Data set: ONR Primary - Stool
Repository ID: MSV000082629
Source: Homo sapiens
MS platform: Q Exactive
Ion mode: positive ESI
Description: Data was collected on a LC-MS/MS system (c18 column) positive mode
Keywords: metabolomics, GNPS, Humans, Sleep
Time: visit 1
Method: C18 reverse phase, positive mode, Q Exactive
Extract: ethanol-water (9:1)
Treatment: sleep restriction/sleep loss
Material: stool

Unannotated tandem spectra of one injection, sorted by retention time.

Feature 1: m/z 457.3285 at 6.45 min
(457.3283 : 100); (321.2745 : 10); (165.0919 : 9); (155.0108 : 8); (69.0703 : 8); (158.7972 : 7); (83.0855 : 6); (96.0893 : 6); (72.9018 : 6); (53.9195 : 6); (75.9675 : 6); (76.0687 : 6); (56.9294 : 5)

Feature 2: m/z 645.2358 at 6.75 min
(180.1018 : 100); (355.0730 : 41); (343.0746 : 39); (520.1539 : 38); (301.1540 : 31); (357.0901 : 30); (645.2355 : 24); (375.0988 : 13); (345.0897 : 12); (361.0871 : 10); (89.0597 : 9); (363.0992 : 9); (90.9947 : 7); (373.0833 : 7); (263.1955 : 6); (57.0704 : 5)

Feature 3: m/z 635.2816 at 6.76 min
(335.1338 : 100); (224.0658 : 97); (347.1339 : 33); (212.0656 : 18); (210.0498 : 8); (336.1376 : 8); (225.0688 : 6); (211.0580 : 6); (243.0471 : 3); (89.0599 : 2)

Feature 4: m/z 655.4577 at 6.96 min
(337.1820 : 100); (355.1929 : 59); (335.1659 : 21); (338.1851 : 9); (336.1822 : 6); (356.1956 : 5); (373.2046 : 4); (353.1755 : 3); (333.1499 : 3); (354.1975 : 2)

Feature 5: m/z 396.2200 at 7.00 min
(337.1821 : 100); (355.1937 : 57); (335.1655 : 33); (215.0577 : 16); (353.1783 : 7); (271.0828 : 7); (189.0059 : 7); (81.0699 : 6); (338.1849 : 5); (109.1014 : 5); (337.1453 : 3); (248.1358 : 3); (108.0175 : 3); (95.0856 : 3); (67.9686 : 3)

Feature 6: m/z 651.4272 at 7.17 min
(371.1880 : 100); (353.1773 : 33); (351.1616 : 11); (372.1909 : 8); (370.1922 : 6); (369.1701 : 6); (651.4266 : 4); (354.1800 : 3); (352.1797 : 2)

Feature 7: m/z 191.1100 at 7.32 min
(191.1064 : 100); (121.1014 : 15); (135.1162 : 13); (93.0700 : 13); (173.0963 : 10); (133.0650 : 10); (149.0230 : 10); (176.0830 : 10); (107.0857 : 10); (135.0802 : 9); (145.1019 : 8); (182.8218 : 7); (55.0547 : 7); (71.9609 : 6); (95.0859 : 6); (98.8761 : 6); (104.9811 : 6)

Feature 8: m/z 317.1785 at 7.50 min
(317.1754 : 100); (222.8432 : 6); (198.8021 : 6); (56.9652 : 5); (305.7274 : 5); (108.0898 : 5)

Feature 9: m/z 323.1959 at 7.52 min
(323.1957 : 100); (301.1454 : 20); (319.1569 : 12); (95.0854 : 10); (321.3531 : 8); (63.9343 : 5); (209.9233 : 5)

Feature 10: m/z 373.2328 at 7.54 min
(373.2327 : 100); (109.1013 : 9); (191.0275 : 8); (81.0701 : 7); (110.0603 : 6); (151.1472 : 6); (103.1423 : 6); (64.0965 : 5); (149.0958 : 5); (64.9778 : 4)

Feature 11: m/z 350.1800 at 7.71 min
(309.1500 : 100); (327.1618 : 95); (307.1355 : 40); (310.1533 : 11); (72.9376 : 7); (325.1441 : 7); (238.1320 : 6); (328.0837 : 6); (100.9621 : 5); (105.0707 : 5); (82.9556 : 5); (50.0025 : 5); (52.9756 : 5)

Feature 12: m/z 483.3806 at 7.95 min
(483.3853 : 100); (453.3689 : 19); (88.0214 : 5); (114.9425 : 5); (265.0480 : 5); (189.9501 : 4); (83.0280 : 4); (85.0463 : 4)
